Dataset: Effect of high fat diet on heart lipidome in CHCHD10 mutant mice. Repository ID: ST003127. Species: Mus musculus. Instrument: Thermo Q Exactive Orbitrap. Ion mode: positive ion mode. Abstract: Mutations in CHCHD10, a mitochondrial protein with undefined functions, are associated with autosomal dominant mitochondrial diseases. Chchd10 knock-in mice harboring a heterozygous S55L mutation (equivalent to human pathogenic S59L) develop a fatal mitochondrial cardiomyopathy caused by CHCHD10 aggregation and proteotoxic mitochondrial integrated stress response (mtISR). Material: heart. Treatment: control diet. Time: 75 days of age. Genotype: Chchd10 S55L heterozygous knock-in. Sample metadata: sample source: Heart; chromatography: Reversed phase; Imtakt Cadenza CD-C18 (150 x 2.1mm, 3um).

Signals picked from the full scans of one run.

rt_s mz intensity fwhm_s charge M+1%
1197 837.114 8.5e5 3 - -
1197 860.613 6.4e5 20 - -
1197 598.504 5.3e5 10 - -
1197 692.641 4.5e5 7 - -
1198 804.589 5.1e6 10 1 51
1198 775.605 1.5e6 24 - -
1198 819.641 1.2e6 10 - -
1198 724.563 9.5e5 9 - -
1198 824.107 6.8e5 5 - -
1198 895.573 5.0e5 7 - -
1198 817.555 4.6e5 10 - -
1198 705.486 4.1e5 7 - -
1198 798.538 3.2e5 14 - -
1199 830.565 1.6e6 7 1 52
1199 828.640 1.0e6 6 - -
1199 536.165 4.9e5 6 - -
1199 969.738 4.3e5 8 - -
1199 824.555 3.9e5 9 - -
1200 800.556 6.6e6 7 1 50
1200 844.643 4.8e6 10 1 51
1200 742.537 1.4e6 10 1 47
1200 372.319 1.3e6 192 - -
1200 704.594 1.3e6 14 1 60
1200 624.520 1.1e6 12 - -
1200 622.540 9.5e5 10 - -
1200 774.541 5.3e5 14 - -
1200 611.184 4.6e5 16 - -
1200 520.509 3.8e5 15 - -
1202 1155.800 3.7e6 9 1 65
1202 731.577 2.9e6 10 1 21
1202 560.540 2.4e6 8 1 46
1202 578.550 2.1e6 8 1 41
1202 1177.781 1.1e6 6 1 64
1202 806.567 7.6e5 20 1 65
1202 1025.737 7.6e5 7 1 80
1202 816.529 6.9e5 3 - -
1202 767.540 5.8e5 17 - -
1202 637.556 5.2e5 7 - -
1202 600.532 4.6e5 6 - -
1202 603.535 4.2e5 9 - -
1203 784.583 4.9e6 13 1 50
1203 540.534 9.0e5 9 1 36
1203 769.589 4.2e5 22 - -
1203 990.741 3.7e5 6 - -
1203 866.586 3.4e5 13 - -
1204 890.662 4.4e6 9 1 63
1204 599.503 3.2e6 16 1 37
1204 874.667 1.3e6 10 1 57
1204 731.609 5.6e5 12 - -
1205 835.602 1.4e6 38 - -
1205 793.614 1.4e6 15 1 63
1205 710.570 7.8e5 12 1 51
1205 730.610 7.2e5 12 - -
1205 579.533 6.2e5 9 - -
1205 791.538 6.2e5 19 - -
1205 609.528 3.3e5 10 - -
1206 784.526 4.1e6 10 1 34
1206 1180.775 1.6e6 16 1 70
1206 1163.750 1.6e6 22 1 83
1206 1134.787 9.7e5 8 1 45
1206 833.670 6.4e5 9 - -
1206 757.624 6.1e5 8 1 29
1206 718.572 4.6e5 6 - -
1206 769.623 4.0e5 8 - -
1206 338.341 3.8e5 9 - -
1207 788.675 2.7e6 10 - -
1207 847.690 1.8e6 10 1 58
1207 878.661 9.2e5 20 - -
1207 655.566 6.2e5 8 - -
1207 830.521 5.9e5 8 - -
1207 849.617 3.7e5 12 - -
1209 848.651 3.8e6 10 1 51
1209 823.602 2.7e6 29 - -
1209 670.561 8.2e5 12 1 54
1209 737.058 3.3e5 24 - -
1210 337.273 3.3e6 12 1 27
1210 716.558 1.8e6 8 - -
1210 932.702 1.3e6 9 1 49
1210 807.604 1.0e6 7 - -
1210 792.589 8.0e5 19 - -
1210 886.627 7.6e5 8 1 81
1210 846.668 6.3e5 5 - -
1210 1185.729 5.5e5 15 1 69
1211 767.578 1.3e6 10 - -
1211 341.304 3.2e5 16 - -
1211 799.544 3.2e5 5 - -
1212 819.644 1.2e6 10 - -
1212 783.632 9.5e5 6 - -
1212 872.717 6.5e5 10 1 64
1212 878.603 4.7e5 6 - -
1212 690.541 3.4e5 8 - -
1212 383.331 3.0e5 21 - -
1213 862.629 3.4e6 10 1 54
1213 558.509 2.4e6 10 1 50
1213 617.513 2.1e6 9 1 53
1213 655.469 1.7e6 8 1 46
1213 700.565 7.5e5 13 1 54
1213 803.712 7.2e5 7 - -
1213 879.665 6.6e5 8 - -
1213 717.562 6.2e5 9 - -
1213 888.643 5.6e5 9 - -
1213 1130.751 3.4e5 9 - -
1214 813.681 6.3e6 10 1 47
1214 778.618 5.2e6 12 1 40
1214 805.678 4.5e6 10 1 54
1214 371.315 4.4e6 309 - -
1214 738.623 2.1e6 9 1 49
1214 868.668 2.0e6 12 1 34
1214 523.472 1.8e6 10 1 42
1214 563.464 1.8e6 9 1 54
1214 650.535 9.5e5 9 1 66
1214 1108.770 7.7e5 9 1 71
1214 860.684 6.2e5 10 - -
1214 579.438 6.0e5 9 - -
1214 958.717 4.6e5 6 1 37
1214 696.576 3.6e5 14 - -
1214 611.185 3.4e5 6 - -
1214 614.483 3.3e5 10 - -
1216 756.633 7.1e6 10 1 58
1216 639.495 4.6e6 8 1 38
1216 794.641 3.5e6 12 - -
1216 681.484 2.9e6 12 1 45
1216 643.529 2.4e6 10 1 49
1216 285.242 2.0e6 10 1 21
1216 1155.970 7.7e5 8 1 78
1216 576.571 6.0e5 6 - -
1216 361.273 4.9e5 7 - -
1217 665.511 5.4e6 11 1 45
1217 605.454 4.5e6 12 1 40
1217 567.498 2.1e6 9 1 40
1217 736.543 2.8e5 21 - -
1218 795.635 6.8e6 12 1 46
1218 830.605 2.1e6 9 1 53
1218 808.665 9.0e5 11 1 61
1218 631.566 8.9e5 11 1 58
1218 625.519 7.2e5 12 1 60
1218 669.544 6.9e5 8 - -
1218 847.669 4.1e5 11 - -
1218 723.510 2.8e5 6 - -
1218 648.555 2.7e5 13 - -
1219 825.685 2.2e6 11 1 68
1219 697.365 1.8e6 9 1 34
1219 691.526 1.3e6 15 - -
1219 922.288 6.7e5 8 1 92
1219 736.586 4.2e5 12 1 60
1219 563.550 3.5e5 12 - -
1219 341.295 2.9e5 9 - -
1219 387.289 2.7e5 11 - -
1220 756.589 4.5e6 11 1 49
1220 1171.754 2.3e6 13 1 81
1220 532.411 8.5e5 45 - -
1220 707.501 5.4e5 15 1 62
1220 773.560 4.3e5 9 - -
1220 474.402 3.0e5 11 - -
1221 311.258 6.8e6 11 1 21
1221 850.667 3.7e6 11 1 56
1221 830.652 2.6e6 16 1 31
1221 782.647 1.3e6 9 1 52
1221 1181.985 9.4e5 12 1 72
1221 810.539 5.1e5 6 - -
1221 817.552 4.5e5 18 - -
1223 916.678 2.0e6 8 1 69
1223 854.661 1.5e6 15 1 64
1223 742.574 7.5e5 11 1 47
1223 627.533 6.1e5 11 1 38
1223 692.529 5.6e5 16 - -
1223 794.604 5.1e5 14 - -
1223 570.528 3.8e5 7 - -
1223 764.640 3.7e5 7 - -
1223 833.653 3.6e5 8 - -
1223 363.289 2.7e5 6 - -
1224 881.709 3.1e5 5 - -
1224 685.435 3.0e5 8 - -
1224 842.543 3.0e5 7 - -
1225 802.574 7.0e6 9 1 53
1225 826.571 3.3e6 11 1 61
1225 770.603 1.9e6 9 1 52
1225 824.555 7.8e5 11 1 52
1225 818.541 6.7e5 6 1 54
1225 797.622 5.5e5 9 - -
1225 877.689 3.4e5 5 - -
1225 848.554 3.1e5 7 - -
1226 850.628 1.0e6 14 - -
1226 914.723 5.1e5 7 - -
1226 1155.022 4.5e5 6 1 81
1226 553.389 3.3e5 15 - -
1226 906.627 2.9e5 9 - -
1226 646.524 2.8e5 7 - -
1227 824.652 6.1e6 11 1 56
1227 888.644 6.3e5 9 - -
1227 889.646 5.8e5 7 - -
1227 846.633 3.3e5 8 - -
1227 666.600 2.9e5 8 - -
1228 867.665 6.6e6 11 - -
1228 1154.075 4.7e6 7 1 86
1228 604.506 3.5e6 8 1 42
1228 890.662 2.7e6 11 1 70
1228 653.654 1.9e6 9 1 45
1228 530.529 1.4e6 9 1 45
1228 1132.093 1.4e6 6 1 74
1228 796.619 8.0e5 6 - -
1228 611.589 6.5e5 8 1 59
1228 683.484 5.0e5 8 1 45
1228 876.684 4.4e5 14 - -
1230 667.670 2.2e6 9 1 50
1230 652.586 1.1e6 9 1 44
1230 624.603 9.3e5 11 1 38
1230 676.550 7.8e5 12 1 52
1230 672.555 5.2e5 7 1 67
1230 264.268 5.2e5 9 - -
1231 593.514 3.6e6 18 1 43
1231 550.628 1.1e6 18 1 55
1231 700.473 7.0e5 12 1 58
1231 263.237 7.0e5 9 - -
1231 639.638 6.6e5 8 1 57
1231 895.574 3.0e5 16 - -
1231 720.647 2.8e5 7 - -
1232 972.734 2.7e6 9 1 59
1232 551.550 2.2e6 9 1 35
1232 844.581 1.8e6 8 1 51
1232 664.589 1.7e6 9 1 42
1232 726.490 7.0e5 7 1 43
1232 692.617 4.5e5 7 - -
1232 703.481 3.4e5 6 - -
1233 618.581 3.3e6 11 1 37
1233 600.571 2.3e6 11 1 45
1233 994.715 1.8e6 11 1 67
1233 709.498 5.5e5 8 1 54
1233 954.723 4.4e5 8 - -
1233 652.671 3.9e5 8 - -
1233 656.539 2.7e5 8 - -
1234 678.602 1.3e6 9 1 50
1234 792.590 5.7e5 8 - -
1234 684.577 5.4e5 18 1 53
1234 740.591 5.1e5 9 - -
1235 712.586 4.0e6 13 1 51
1235 1180.090 2.7e6 8 1 78
1235 826.664 1.3e6 21 - -
1235 717.542 9.3e5 14 1 63
1235 1158.110 7.1e5 7 1 94
1235 829.589 6.8e5 15 - -
1235 262.252 4.1e5 8 - -
1237 806.604 5.2e6 16 1 62
1237 630.522 4.1e6 7 1 41
1237 636.601 2.9e6 9 1 33
1237 693.686 2.6e6 8 1 51
1237 679.670 2.6e6 7 1 42
1237 744.625 2.5e6 12 1 50
1237 1184.124 2.2e6 6 1 79
1237 782.566 1.3e6 10 1 80
1237 556.545 1.2e6 7 1 58
1237 650.618 1.1e6 8 1 57
1237 665.655 8.3e5 7 - -
1237 821.587 7.6e5 7 - -
1237 682.487 4.9e5 9 - -
1237 698.592 3.5e5 10 - -
1237 733.516 3.3e5 11 - -
1237 526.431 2.7e5 11 - -
1238 624.235 3.7e6 9 1 53
1238 968.699 3.1e6 7 1 67
1238 665.511 1.8e6 7 1 48
1238 691.526 1.5e6 7 1 67
1238 707.501 7.0e5 7 1 69
1238 832.582 3.7e5 8 - -
1239 686.571 6.2e6 12 1 50
1239 660.556 5.6e6 10 1 54
1239 946.717 5.0e6 8 1 64
1239 726.541 8.0e5 9 1 57
1239 827.669 7.3e5 13 - -
1239 920.641 7.3e5 9 1 60
1239 666.577 7.0e5 7 - -
1239 928.707 5.0e5 7 - -
1239 669.543 3.6e5 8 - -
1239 1121.995 2.9e5 12 - -
1239 419.315 2.8e5 12 - -
1240 892.678 4.9e6 10 1 53
1240 800.652 3.9e6 8 1 56
1240 802.573 2.2e6 9 - -
1240 644.596 1.9e6 12 1 43
1240 878.661 4.3e5 7 - -
1241 851.638 6.2e6 10 1 56
1241 752.556 3.4e6 13 1 50
1241 626.587 1.2e6 12 - -
1241 903.653 6.4e5 12 1 67
1241 918.693 5.4e5 5 - -
1242 746.605 1.8e6 13 1 44
1242 828.588 1.3e6 16 - -
1242 627.589 8.3e5 9 - -
1242 828.689 7.0e5 13 1 61
1242 875.701 5.0e5 8 - -
1244 775.669 1.9e6 10 1 50
1244 854.662 1.7e6 8 - -
1244 1022.750 5.5e5 5 - -
1245 819.694 1.6e6 10 1 42
1245 1182.792 1.2e6 15 1 75
1245 1194.789 6.0e5 8 - -
1246 866.661 7.1e6 10 1 56
1246 854.603 2.3e6 15 1 55
1246 872.636 1.1e6 9 - -
1247 642.545 4.6e6 9 1 47
1247 1165.763 2.1e6 13 1 56
1247 770.649 1.2e6 9 1 61
1247 874.698 7.1e5 10 - -
1247 803.675 5.3e5 9 - -
1248 588.557 4.5e6 8 1 42
1248 385.273 3.6e6 9 1 25
1248 839.696 2.5e6 9 1 36
1248 569.540 2.2e6 8 - -
1248 668.561 2.1e6 9 - -
1248 877.639 1.1e6 13 - -
1248 646.549 1.0e6 6 - -
1248 774.658 9.3e5 20 - -
1248 625.517 7.7e5 14 - -
1248 1173.768 7.6e5 21 - -
1248 752.594 7.3e5 10 - -
1248 648.555 7.3e5 10 1 63
1248 345.326 6.5e5 12 - -
1248 647.501 4.9e5 14 - -
1248 851.673 3.7e5 8 - -
1248 651.535 2.9e5 10 - -
1249 604.577 4.6e6 9 - -
1249 612.546 1.9e6 10 1 22
1249 897.635 4.8e5 21 - -
1249 526.431 4.5e5 7 - -
1250 732.587 6.3e6 15 1 41
1250 846.621 2.1e6 14 1 67
1250 598.540 1.3e6 9 - -
1250 645.543 1.3e6 12 - -
1250 810.150 1.2e6 6 - -
1250 706.574 1.2e6 8 - -
1250 599.544 8.7e5 7 - -
1250 835.601 7.6e5 7 - -
1250 890.659 7.3e5 13 - -
1250 822.653 6.5e5 10 2 95
1250 647.630 4.7e5 7 - -
1250 873.638 4.3e5 8 - -
1250 869.610 3.9e5 13 - -
1250 392.287 3.8e5 41 - -
1252 626.513 4.7e6 12 1 34
1252 609.533 1.1e6 10 - -
1252 669.565 7.7e5 10 - -
1252 996.734 5.7e5 13 - -
1252 712.609 5.3e5 7 - -
1252 603.496 5.1e5 11 - -
1252 807.142 4.0e5 6 - -
1252 648.503 3.5e5 5 - -
1253 762.637 1.2e6 9 1 46
1253 732.625 1.2e6 21 1 74
1253 1198.089 7.9e5 10 - -
1253 1187.748 6.1e5 19 - -
1253 896.635 6.0e5 11 - -
1253 878.639 4.6e5 8 - -
1253 563.502 4.4e5 8 - -
1253 728.557 4.0e5 8 - -
1253 604.499 3.2e5 6 - -
1253 750.623 2.9e5 6 - -
1253 735.572 2.8e5 21 - -
1254 756.589 5.5e6 13 1 53
1255 864.645 2.0e6 15 1 70
1255 590.548 4.9e5 7 - -
1255 891.665 3.4e5 9 - -
1256 894.627 1.0e6 12 1 54
1256 920.641 5.4e5 13 - -
1256 796.664 3.6e5 15 - -
1256 666.580 3.1e5 11 - -
1258 568.566 3.2e6 8 1 35
1258 603.533 1.2e6 9 1 36
1258 996.309 4.5e5 6 - -
1258 904.681 4.4e5 6 1 72
1258 998.308 3.5e5 8 1 66
1258 880.615 2.9e5 8 - -
1259 712.585 2.0e6 8 1 60
1259 717.542 6.5e5 11 1 69
1259 311.237 6.4e5 9 - -
1259 738.624 6.4e5 9 1 44
1259 616.499 5.0e5 22 - -
1259 832.621 4.4e5 7 - -
1259 742.618 4.4e5 11 1 45
1259 1050.772 4.4e5 12 1 63
1259 631.469 4.1e5 12 - -
1259 1174.774 3.6e5 25 - -
1259 772.641 3.6e5 8 - -
1259 733.517 2.9e5 8 - -
1260 649.516 5.8e6 11 1 39
1260 707.500 4.5e6 9 1 44
1260 670.576 3.0e6 9 1 38
1260 665.490 1.5e6 12 1 45
1260 675.532 1.5e6 9 1 51
1260 609.523 1.5e6 8 - -
1260 341.305 1.4e6 9 1 25
1261 669.544 1.5e6 9 1 41
1261 850.631 9.5e5 13 - -
1261 902.699 3.8e5 8 1 54
1261 635.540 3.7e5 12 - -
1261 997.309 3.5e5 11 - -
1261 1190.098 2.9e5 5 - -
1261 823.602 2.9e5 13 - -
1262 564.644 4.7e6 9 1 49
1262 602.548 4.6e6 9 1 38
1262 624.556 2.1e6 19 1 45
